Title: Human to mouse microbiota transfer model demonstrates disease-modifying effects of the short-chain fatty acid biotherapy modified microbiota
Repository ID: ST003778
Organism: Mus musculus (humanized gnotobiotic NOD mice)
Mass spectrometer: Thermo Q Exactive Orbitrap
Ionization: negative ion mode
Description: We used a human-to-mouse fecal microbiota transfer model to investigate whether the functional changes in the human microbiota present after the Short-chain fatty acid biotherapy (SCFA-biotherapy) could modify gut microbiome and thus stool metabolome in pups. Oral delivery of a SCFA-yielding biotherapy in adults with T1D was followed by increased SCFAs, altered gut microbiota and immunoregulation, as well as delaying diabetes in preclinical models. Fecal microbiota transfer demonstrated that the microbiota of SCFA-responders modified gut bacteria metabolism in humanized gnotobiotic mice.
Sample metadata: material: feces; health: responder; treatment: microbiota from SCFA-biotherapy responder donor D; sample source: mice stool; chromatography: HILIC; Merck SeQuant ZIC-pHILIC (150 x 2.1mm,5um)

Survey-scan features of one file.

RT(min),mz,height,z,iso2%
10.38,307.085,1.1e6,-,-
10.38,176.047,1.0e6,-,-
10.38,357.144,5.5e5,-,-
10.38,375.086,5.2e5,-,-
10.38,318.139,4.8e5,-,-
10.38,230.114,4.8e5,-,-
10.38,334.114,4.6e5,-,-
10.38,363.140,4.5e5,-,-
10.38,273.097,4.4e5,-,-
10.38,243.098,3.9e5,-,-
10.38,251.023,3.6e5,-,-
10.38,222.088,3.5e5,-,-
10.38,432.150,3.4e5,-,-
10.38,155.046,3.3e5,-,-
10.38,289.141,3.3e5,-,-
10.39,263.077,1.1e6,-,-
10.39,311.124,8.8e5,-,-
10.39,202.033,8.6e5,-,-
10.39,438.161,6.9e5,-,-
10.39,246.088,6.8e5,-,-
10.39,290.124,6.3e5,-,-
10.39,265.093,5.9e5,-,-
10.39,387.140,4.8e5,-,-
10.39,269.081,4.7e5,-,-
10.39,445.140,3.8e5,-,-
10.39,227.104,3.4e5,-,-
10.39,421.171,3.2e5,-,-
10.41,289.166,5.6e5,-,-
10.41,273.080,4.6e5,-,-
10.41,532.181,4.3e5,-,-
10.41,258.076,3.5e5,-,-
10.41,273.110,3.4e5,-,-
10.42,297.109,2.1e6,-,-
10.42,87.008,7.7e5,-,-
10.42,473.178,4.3e5,-,-
10.42,128.041,3.8e5,-,-
10.42,406.129,3.7e5,-,-
10.42,376.116,3.7e5,-,-
10.42,314.087,3.4e5,-,-
10.42,100.040,3.3e5,-,-
10.44,214.072,3.1e6,-,-
10.44,320.078,1.8e6,-,-
10.44,271.082,1.5e6,-,-
10.44,157.050,1.3e6,-,-
10.44,417.151,7.6e5,-,-
10.44,308.080,6.5e5,-,-
10.44,153.030,5.0e5,-,-
10.44,171.066,3.8e5,-,-
10.45,134.049,9.4e5,-,-
10.45,99.045,4.8e5,-,-
10.45,263.023,3.9e5,-,-
10.45,210.089,3.8e5,-,-
10.45,316.103,3.4e5,-,-
10.47,173.082,1.3e6,-,-
10.47,277.039,8.9e5,-,-
10.47,321.109,8.2e5,-,-
10.47,488.187,5.7e5,-,-
10.47,250.093,4.6e5,-,-
10.47,140.071,4.0e5,-,-
10.47,374.157,4.0e5,-,-
10.47,277.129,3.7e5,-,-
10.48,173.057,1.9e6,-,-
10.48,364.124,1.2e6,-,-
10.48,287.103,7.4e5,-,-
10.48,225.057,7.1e5,-,-
10.48,302.088,3.7e5,-,-
10.48,274.047,3.7e5,-,-
10.50,283.094,2.6e6,-,-
10.50,191.013,1.1e6,-,-
10.50,368.146,7.3e5,-,-
10.50,147.066,7.3e5,-,-
10.50,369.142,6.0e5,-,-
10.50,288.085,5.4e5,-,-
10.50,465.234,5.2e5,-,-
10.50,351.155,4.0e5,-,-
10.50,140.035,3.4e5,-,-
10.50,217.082,3.4e5,-,-
10.50,318.119,3.3e5,-,-
10.50,327.093,3.3e5,-,-
10.51,202.035,2.7e6,-,-
10.51,243.017,9.6e5,-,-
10.51,159.535,7.3e5,-,-
10.51,445.113,7.2e5,-,-
10.51,155.035,7.2e5,-,-
10.51,152.036,7.0e5,-,-
10.51,186.041,5.0e5,-,-
10.51,508.165,4.0e5,-,-
10.53,407.130,2.0e6,-,-
10.53,361.113,1.2e6,-,-
10.53,455.177,9.8e5,-,-
10.53,180.044,8.5e5,-,-
10.53,313.116,8.1e5,-,-
10.53,191.020,6.7e5,-,-
10.53,229.108,6.2e5,-,-
10.53,291.092,5.9e5,-,-
10.53,307.049,5.3e5,-,-
10.53,116.072,5.1e5,-,-
10.53,152.008,4.4e5,-,-
10.53,480.170,4.0e5,-,-
10.53,282.097,4.0e5,-,-
